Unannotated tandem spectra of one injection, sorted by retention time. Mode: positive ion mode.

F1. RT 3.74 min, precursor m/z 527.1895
140.0508=32 153.0589=95 154.0656=33 155.0744=38 181.0546=1000 182.0580=104 185.0862=244 199.0657=50 325.1007=58

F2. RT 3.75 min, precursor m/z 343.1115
95.0514=83 103.0562=92 105.0363=1000 106.0413=64 107.0521=296 123.0849=58 131.0527=254 137.0639=305 140.0489=97 149.0647=174 153.0593=99 155.0753=78 163.0798=882 164.0829=103 171.0716=49 181.0545=925 182.0574=73 197.0186=72 239.0049=56 283.0369=161 305.2273=73 323.2404=75

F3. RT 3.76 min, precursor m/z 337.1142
105.0361=1000 106.0409=102 145.0220=118 145.1028=111 149.0636=295 153.0966=98 160.9969=115 163.0312=293 179.0076=329 181.0433=246 197.0180=530 198.0192=93 207.0591=196 215.0294=931 230.0771=904 233.0374=150 249.0522=99 267.0613=383 285.0726=539 321.2263=185 335.1903=335 337.1141=846

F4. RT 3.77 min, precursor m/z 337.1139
105.0365=951 106.0406=98 145.0238=124 149.0623=180 150.0649=111 163.0325=285 179.0057=198 181.0441=243 197.0181=577 207.0598=190 207.1523=134 215.0284=835 225.0706=113 230.0757=873 267.0600=316 285.0707=520 318.2140=117 319.1995=115 321.2275=282 335.1588=179 335.1943=265 337.1133=1000

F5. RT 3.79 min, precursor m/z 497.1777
151.0434=1000 152.0464=95 153.0589=102 169.0548=110 185.0858=270 289.1486=35 295.0896=71

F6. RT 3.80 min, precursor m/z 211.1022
77.0408=63 95.0518=101 105.0366=1000 106.0403=58 149.0637=424 150.0673=33

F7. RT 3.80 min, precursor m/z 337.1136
105.0361=388 125.0968=101 135.0824=123 149.0176=96 149.0625=106 163.0318=97 179.0052=131 181.0546=255 195.1031=115 197.0174=258 207.1546=137 211.1509=122 215.0292=423 225.0817=164 230.0770=175 267.0598=223 285.0708=274 299.0672=105 318.2151=158 321.2203=231 335.1926=897 337.1125=1000

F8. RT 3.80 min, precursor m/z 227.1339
83.0514=125 91.0562=75 93.0710=111 95.0523=121 105.0370=1000 106.0403=104 107.0892=86 109.0675=57 109.1041=54 111.0472=366 119.0892=53 131.0889=48 135.1214=48 145.1048=106 149.0633=748 149.1019=63 153.1314=108 163.0332=52 163.1148=105 181.0437=54 181.1285=70 215.0296=114

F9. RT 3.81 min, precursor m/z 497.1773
125.0629=53 151.0431=1000 152.0464=78 153.0584=116 154.0671=54 169.0525=128 181.0545=70 185.0858=271 186.0906=46 245.0748=54 251.1692=125 267.1284=121 284.1645=41 285.0707=71 289.1114=82 289.1533=46 295.0890=81 301.1047=131 302.1078=110 319.1133=44 469.2642=44 495.2659=123

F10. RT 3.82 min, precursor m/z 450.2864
73.0307=198 87.0466=135 89.0617=1000 102.0705=361 111.0788=82 124.0856=270 133.0895=877 134.0899=64 139.0824=70 149.0634=71 155.1040=138 177.1158=176 233.0845=213 234.0892=72 237.1161=104 257.0772=129 275.0862=219 301.1059=68 435.2407=72 447.2205=93 447.2575=100 448.2769=67

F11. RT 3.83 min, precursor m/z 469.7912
89.0620=714 124.0860=130 133.0904=1000 139.0785=86 144.0818=228 149.0636=117 155.1066=92 166.0945=85 177.1164=371 196.0913=101 218.1058=101 221.1435=224 233.0824=188 240.1176=106 251.0899=167 257.0764=93 261.1127=167 277.1018=116 449.2716=120 467.2729=865 468.2456=131 468.2788=202

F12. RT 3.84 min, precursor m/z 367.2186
95.0517=31 105.0348=31 149.0619=37 153.0939=35 163.1183=46 167.0770=85 197.0170=68 215.0288=103 233.1174=52 249.1541=41 251.1321=805 252.1349=71 265.1468=47 291.1627=41 293.1420=96 309.1772=45 347.1915=32 349.2084=191 350.2109=42 365.1491=188 365.2022=358 367.2188=1000

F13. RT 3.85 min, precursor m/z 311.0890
92.0519=197 108.0473=373 127.0536=37 141.0570=35 149.0639=34 154.0653=99 155.0726=72 156.0158=397 156.0812=1000 157.0840=68 173.0629=72 218.0288=80 230.0863=42 245.1100=112 311.0893=197

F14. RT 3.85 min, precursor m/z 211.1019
77.0413=71 95.0514=103 105.0366=1000 106.0403=51 149.0636=516 150.0666=33

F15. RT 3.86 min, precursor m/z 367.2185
99.0464=36 109.0704=48 123.0808=40 135.0837=43 149.0627=35 151.0787=43 179.0077=51 197.0166=78 207.1019=38 215.0291=159 233.1194=77 251.1315=612 252.1361=68 267.0633=34 291.1652=58 293.1447=100 309.1767=95 349.2067=271 350.2134=38 365.1492=215 365.2014=408 367.2174=1000

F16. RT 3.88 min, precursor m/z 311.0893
92.0519=230 108.0473=390 110.0631=35 125.0617=33 127.0535=35 141.0571=46 154.0655=108 155.0732=81 156.0159=388 156.0813=1000 157.0842=69 173.0632=80 218.0293=77 230.0859=47 245.1098=112 311.0891=176

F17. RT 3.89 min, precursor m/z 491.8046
89.0622=827 105.0379=138 124.0848=218 125.0985=155 133.0905=1000 144.0815=153 146.0984=197 149.0622=138 175.0800=176 177.1172=508 181.0530=188 233.0838=257 249.1544=135 267.1659=154 281.1808=149 283.1580=147 285.0756=167 301.1044=228 303.1508=416 489.2039=156 489.2804=395 490.2862=140

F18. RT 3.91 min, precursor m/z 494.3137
73.0300=166 80.0567=215 87.0465=203 89.0620=1000 102.0692=220 111.0768=101 124.0850=299 133.0896=827 146.0989=126 151.0422=76 155.1033=137 166.0924=69 177.1168=374 181.0504=59 215.0264=73 221.1452=75 233.0850=104 267.0541=58 281.1426=67 285.0702=80 491.2760=194 492.2733=65

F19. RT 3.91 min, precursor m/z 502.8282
73.0323=65 87.0452=90 89.0623=929 102.0709=220 124.0843=179 131.0509=57 131.0744=86 133.0896=1000 134.0917=66 144.0819=131 155.1045=112 163.0805=50 177.1175=387 178.1202=78 181.0528=74 221.1443=93 233.0821=63 295.0592=52 454.2062=54 482.1981=63 483.2036=57 501.2764=62

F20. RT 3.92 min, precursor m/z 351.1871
81.0731=61 105.0356=80 107.0875=73 151.0793=65 161.0650=59 167.0737=89 209.0731=80 233.0759=66 235.0994=835 236.1038=115 251.0865=80 251.1300=205 277.1088=197 317.2315=84 332.2291=142 333.1806=62 333.2128=480 334.2206=66 335.2436=188 349.1702=284 349.2076=339 351.1902=1000

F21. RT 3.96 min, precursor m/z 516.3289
73.0305=116 80.0571=207 87.0477=209 89.0625=1000 102.0691=266 109.1037=98 124.0838=190 125.1001=96 133.0896=975 135.1201=302 145.0533=108 146.0991=114 155.1042=119 175.1543=148 177.1168=337 193.1641=157 211.1765=284 233.0885=106 305.1452=793 306.1474=143 307.1593=111 318.1796=133

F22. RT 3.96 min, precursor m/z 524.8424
73.0307=65 80.0567=70 87.0479=68 89.0627=778 102.0711=171 105.0353=84 124.0841=160 133.0898=1000 137.0635=125 139.0788=92 144.0812=195 146.0976=62 155.0755=64 165.0945=95 177.1176=405 181.0550=812 182.0603=66 185.0856=62 221.1482=99 301.1314=66 523.1911=94 523.2996=183

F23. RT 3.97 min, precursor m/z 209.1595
93.0716=32 95.0516=176 99.0476=36 105.0367=1000 105.0728=35 106.0408=39 109.0685=33 133.1045=49 149.0635=411 150.0680=43

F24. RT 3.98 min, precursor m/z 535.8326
80.0562=108 87.0474=99 89.0626=403 102.0693=196 111.0772=108 124.0849=203 133.0898=1000 144.0790=164 149.0623=113 166.0951=189 177.1176=545 229.0915=99 237.1149=154 277.1003=134 295.1606=216 321.1807=142 323.1544=153 325.1370=191 325.1690=151 337.1133=290 533.2795=189 534.3276=101

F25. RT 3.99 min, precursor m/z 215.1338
67.0557=48 79.0565=115 81.0722=181 93.0735=73 95.0510=30 95.0882=391 105.0389=67 105.0733=252 106.0759=40 123.0836=1000 124.0870=69 133.0679=55 151.0786=129 197.0172=33

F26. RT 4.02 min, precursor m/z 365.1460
95.0508=129 105.0368=338 119.0895=115 121.1041=103 123.0813=165 125.0619=109 149.0622=157 149.1011=200 153.0929=136 163.0801=153 165.0941=129 167.0774=113 175.1133=115 207.1102=104 243.0986=103 261.1053=141 347.1910=126 349.2088=340 350.2120=154 363.1905=645 363.2225=642 365.1503=1000

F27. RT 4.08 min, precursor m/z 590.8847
87.0454=120 89.0623=692 102.0700=106 107.0527=86 124.0843=192 131.0528=71 133.0904=1000 134.0950=76 144.0810=115 146.0975=81 155.1064=109 166.0940=72 177.1170=427 181.0551=805 221.1432=144 267.1665=88 283.1793=82 307.1746=94 337.1156=214 349.2049=119 365.1479=103 589.3197=141

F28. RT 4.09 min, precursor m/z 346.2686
97.1036=406 105.0362=1000 106.0393=663 107.0523=341 109.1044=797 125.0637=332 125.0996=855 131.0898=333 135.0844=510 137.1002=467 147.1214=421 149.0982=373 155.1117=925 160.1381=759 163.0802=704 164.0821=595 171.1061=412 173.1227=642 189.1171=408 196.1400=586 291.2032=324 346.2652=371

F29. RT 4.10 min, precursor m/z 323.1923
93.0734=37 109.0657=40 123.0827=39 125.0614=33 131.0909=47 133.0690=28 135.0859=39 137.1002=33 149.1017=41 153.0949=37 161.0686=28 163.0797=32 181.0555=34 249.1546=39 288.2052=27 305.1794=53 306.2151=60 307.2141=31 307.2467=49 321.1427=44 321.1793=101 323.1930=1000

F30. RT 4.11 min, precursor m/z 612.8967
87.0484=81 89.0622=636 124.0851=190 133.0896=1000 134.0922=77 144.0813=144 149.0635=78 155.1059=84 166.0954=101 167.0750=88 175.1028=94 177.1185=515 181.0559=406 221.1430=151 267.1657=82 283.1749=154 297.1730=115 337.1118=143 609.3318=84 609.3652=83 611.2814=82 611.3508=303

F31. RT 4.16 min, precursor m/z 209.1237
77.0376=37 79.0569=57 81.0728=38 91.0568=65 93.0736=63 95.0525=129 95.0873=41 105.0371=1000 105.0731=52 106.0407=41 107.0520=34 107.0886=43 121.1036=32 133.1065=51 149.0642=428

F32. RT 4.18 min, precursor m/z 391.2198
101.0632=50 107.0898=63 119.0894=61 125.0988=208 137.1018=61 149.0661=68 153.0988=54 163.1169=51 181.0513=50 189.1199=64 203.1019=57 227.1354=298 235.0962=57 245.1448=112 251.1329=78 333.1771=72 373.2116=140 375.2260=64 389.1710=71 389.2049=149 389.2629=1000 391.2218=830

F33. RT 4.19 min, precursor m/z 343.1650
93.0739=42 95.0896=41 97.0684=63 105.0362=691 106.0403=78 107.0881=67 123.0862=52 131.0887=43 133.1068=41 135.0853=46 137.1000=56 139.0783=45 149.0995=55 153.0968=39 157.1074=47 163.0802=1000 163.1154=41 164.0840=86 181.0558=463 182.0582=40 183.1090=45 205.1283=38

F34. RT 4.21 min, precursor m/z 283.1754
95.0531=115 105.0372=154 107.0524=1000 108.0567=64 109.0684=92 121.0683=113 125.0621=77 131.0901=71 133.0701=87 133.1065=97 135.0832=84 147.0491=88 147.0852=108 161.1013=75 197.0180=88 215.0290=140 229.0867=85 247.0903=143 263.2208=235 264.2249=68 265.1098=86 281.1801=121

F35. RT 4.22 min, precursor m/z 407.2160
99.0470=60 105.0369=60 137.0631=57 149.0998=51 153.0963=72 155.1115=69 161.0993=53 163.1158=67 165.0932=46 167.1156=45 183.1097=78 227.1370=52 233.0849=125 233.1210=87 247.0941=103 251.1308=236 252.1369=53 293.1452=50 389.2056=111 405.2003=240 405.2340=234 407.2152=1000

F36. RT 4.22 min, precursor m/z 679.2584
181.0547=84 335.1968=64 337.1147=552 337.2097=31 338.1163=107 351.2222=128 363.1887=68 365.1462=1000 365.2048=141 366.1497=163 366.2160=40 367.1519=40 367.2210=113 509.2487=32 679.2549=403

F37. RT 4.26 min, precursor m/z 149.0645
77.0414=348 78.0454=41 95.0525=395 96.0560=72 105.0374=1000 106.0420=76 149.0637=143

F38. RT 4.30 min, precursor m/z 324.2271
109.1033=52 123.0849=60 125.0999=69 131.0908=64 133.1039=81 137.0993=52 138.0594=96 143.0915=102 145.1054=66 147.0843=65 149.0994=79 151.0778=60 156.0163=65 161.1009=80 163.1185=61 194.1248=56 195.1323=122 278.2185=114 306.2152=830 307.2192=191 322.1805=116 324.2267=1000

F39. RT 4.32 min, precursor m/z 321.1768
105.0362=75 107.0886=142 123.0853=84 133.1046=91 135.0849=289 137.0624=93 138.0659=87 147.0827=71 149.0662=108 149.1015=76 203.0748=338 245.0856=82 261.1144=76 278.2176=106 305.1887=82 306.2169=260 319.1621=132 319.1974=209 321.1774=1000

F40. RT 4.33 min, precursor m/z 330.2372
95.0877=34 97.0678=39 105.0363=248 121.1042=36 125.0637=151 127.1160=71 149.0644=1000 149.1017=37 150.0676=61 163.1164=75 181.1265=63 183.1432=40 191.1129=82 209.1237=503 210.1253=31 277.1881=43 295.1979=63

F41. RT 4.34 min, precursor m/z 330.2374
105.0362=210 121.1048=48 123.0833=39 125.0635=192 127.1156=94 135.1205=36 149.0645=1000 150.0667=50 155.1129=46 163.1173=109 173.1021=30 181.1287=75 183.1431=32 191.1139=99 209.1239=465 210.1271=58 277.1876=42 295.1981=62

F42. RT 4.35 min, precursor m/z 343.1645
105.0371=844 105.0725=64 106.0405=50 107.0886=76 109.0685=52 123.0848=95 125.1000=103 127.1165=103 133.1051=49 137.0998=48 139.0789=69 141.0961=62 149.1004=86 153.0958=50 155.1110=68 163.0805=1000 164.0847=67 165.1326=65 167.1107=50 189.1342=93 207.1448=57 293.2181=51

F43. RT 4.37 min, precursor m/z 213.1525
77.0406=61 95.0526=160 105.0369=1000 106.0385=112 149.0641=395 150.0680=79 166.1296=36

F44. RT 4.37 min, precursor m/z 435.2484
99.0454=39 109.0701=38 109.1048=34 119.0898=42 123.0846=46 125.0993=39 137.1002=37 147.1210=34 149.1003=32 151.0809=39 151.1149=36 189.1190=41 191.1145=36 233.0866=63 234.0882=32 279.1683=43 307.1667=30 417.2378=69 419.2911=71 433.2358=241 433.2684=195 435.2479=1000

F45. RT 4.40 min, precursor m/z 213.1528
95.0520=150 105.0368=1000 106.0405=87 107.0876=37 149.0643=429 150.0678=54

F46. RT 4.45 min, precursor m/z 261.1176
91.0520=42 93.0726=84 97.0693=45 105.0339=109 129.0716=47 132.0856=59 155.0944=45 197.0202=88 215.0298=132 216.0320=45 261.1174=1000

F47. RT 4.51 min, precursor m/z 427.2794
93.0739=34 97.0692=37 99.0470=46 105.0733=39 107.0876=34 109.0677=37 123.0830=52 125.0997=58 127.1144=38 137.1001=64 139.0789=38 143.1114=43 149.0979=50 153.0953=37 163.1154=74 245.1446=35 309.1210=37 311.1611=34 313.1067=32 425.2191=37 425.2633=109 427.2781=1000

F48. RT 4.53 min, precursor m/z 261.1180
105.0358=175 105.0732=20 106.0386=50 112.9953=20 149.0173=23 149.0648=23 160.9984=75 162.0013=28 179.0062=95 180.0096=28 191.0669=26 193.0213=23 197.0197=222 198.0219=38 201.0122=49 211.0379=33 215.0286=351 216.0348=146 217.0300=28 219.0223=61 233.0421=26 261.1183=1000

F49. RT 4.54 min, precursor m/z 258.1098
77.0418=30 95.0515=44 105.0370=1000 106.0400=77 160.9966=61 163.0806=408 164.0842=45 179.0074=156 197.0183=297 215.0298=465 216.0338=30

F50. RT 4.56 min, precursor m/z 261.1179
77.0423=27 95.0529=36 105.0369=120 106.0416=42 112.9952=22 123.0842=45 160.9960=55 161.9994=19 179.0075=109 180.0102=45 193.0226=21 196.9944=20 197.0185=190 198.0223=85 201.0125=33 215.0289=425 216.0330=167 217.0352=26 219.0227=32 229.0453=37 233.0392=38 261.1177=1000

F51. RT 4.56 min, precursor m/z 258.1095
95.0520=42 105.0369=1000 106.0397=58 160.9962=64 163.0806=436 164.0833=59 179.0072=168 197.0182=275 211.0354=44 215.0291=492 216.0342=32

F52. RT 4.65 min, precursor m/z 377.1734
105.0365=281 145.0743=74 149.0642=58 154.0797=51 160.9949=84 179.0078=245 191.0658=115 197.0183=430 197.0896=229 206.0949=119 209.0750=142 215.0294=699 216.0341=67 233.0421=66 258.1097=1000 259.1135=47 277.0842=95 295.0948=516 296.0989=65 313.1055=314 314.1095=55 375.1898=61

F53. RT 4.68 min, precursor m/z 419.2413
83.0898=180 97.1031=287 111.0835=347 125.1003=1000 143.1103=176 157.0901=313 171.1065=313 175.1032=232 189.1167=559 213.1186=721 215.0277=180 217.1495=396 227.1349=847 231.1305=297 245.1447=893 258.1068=197 287.1243=181 369.2352=239 383.2156=173 387.2479=489 401.2347=223 417.2366=340

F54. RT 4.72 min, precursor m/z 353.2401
79.0574=66 91.0572=45 93.0721=53 95.0884=71 99.0845=44 107.0880=43 111.0834=50 117.0740=42 121.0695=59 123.0852=46 131.0887=42 133.1054=65 145.1062=54 153.0958=50 229.0830=67 247.0921=146 269.1158=62 287.1247=89 288.1230=41 351.2241=412 351.2742=41 353.2405=1000

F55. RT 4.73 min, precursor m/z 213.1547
77.0417=56 79.0613=34 81.0711=60 93.0728=61 95.0525=113 95.0882=38 105.0363=1000 105.0711=59 106.0410=92 107.0886=41 119.0865=38 131.0879=40 149.0640=334 150.0685=114

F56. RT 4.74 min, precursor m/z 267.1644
95.0880=121 105.0374=81 105.0736=73 107.0903=61 109.0702=60 121.1038=61 123.0835=52 125.0617=51 133.1042=58 145.1042=68 149.0637=147 157.1072=59 161.1031=81 173.0987=55 191.1120=52 197.0186=92 207.1103=52 207.1457=115 209.1179=48 215.0312=56 249.1520=104 267.1654=1000

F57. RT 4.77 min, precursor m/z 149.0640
77.0412=288 95.0521=410 96.0521=35 105.0384=1000 106.0399=155 149.0640=177

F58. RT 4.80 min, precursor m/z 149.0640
77.0414=183 95.0513=411 96.0574=35 105.0381=1000 106.0382=74 149.0642=182

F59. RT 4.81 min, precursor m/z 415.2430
81.0719=46 83.0878=153 97.1039=591 101.0977=41 105.0362=44 107.0885=208 125.0993=1000 126.1027=72 135.0853=110 137.1005=43 143.1096=66 149.0634=92 153.0956=129 171.1059=279 172.1094=52 175.1143=42 189.1172=506 190.1196=60 227.1341=372 261.1166=88 397.2332=40 415.2411=394

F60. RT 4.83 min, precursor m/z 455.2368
97.1037=23 107.0889=22 125.0996=65 135.0847=26 143.1113=15 149.0644=19 153.0973=18 171.1078=20 189.1178=55 211.1007=168 212.1021=21 245.0819=22 245.1448=114 246.1525=16 267.1274=188 268.1292=32 301.0996=20 452.2856=31 453.2248=26 453.2550=30 453.2921=45 455.2366=1000

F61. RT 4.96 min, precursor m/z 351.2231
81.0717=53 105.0370=65 105.0739=39 107.0886=54 109.0672=39 125.0643=39 135.0844=38 145.1068=35 147.0801=35 149.0990=59 151.1170=72 157.1083=39 165.0999=35 191.1160=33 205.1277=35 229.0842=37 241.0829=40 251.1315=51 263.0891=33 285.1052=35 349.2069=253 351.2225=1000

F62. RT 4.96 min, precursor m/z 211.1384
77.0407=48 79.0563=54 81.0359=51 83.0516=37 93.0712=48 95.0521=106 105.0367=1000 105.0729=39 106.0400=128 119.0890=52 131.0899=37 133.1050=33 149.0635=452 150.0704=38

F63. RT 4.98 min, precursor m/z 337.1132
81.0722=56 95.0894=52 105.0368=109 107.0841=67 109.0642=56 109.1035=57 121.1049=65 123.0829=89 135.0856=45 149.0626=144 151.0764=112 151.1203=48 153.0942=75 157.1020=55 163.1147=54 173.1043=54 197.0158=87 211.0989=48 215.0273=50 318.2466=53 335.1903=440 337.1128=1000

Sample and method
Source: Homo sapiens
Instrument: maXis
Preparation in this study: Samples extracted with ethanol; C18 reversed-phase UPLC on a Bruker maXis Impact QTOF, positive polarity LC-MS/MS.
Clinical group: healthy late preterm infant
Material: oral cavity swab
Method: C18 RP-UPLC maXis Impact positive mode
Keywords: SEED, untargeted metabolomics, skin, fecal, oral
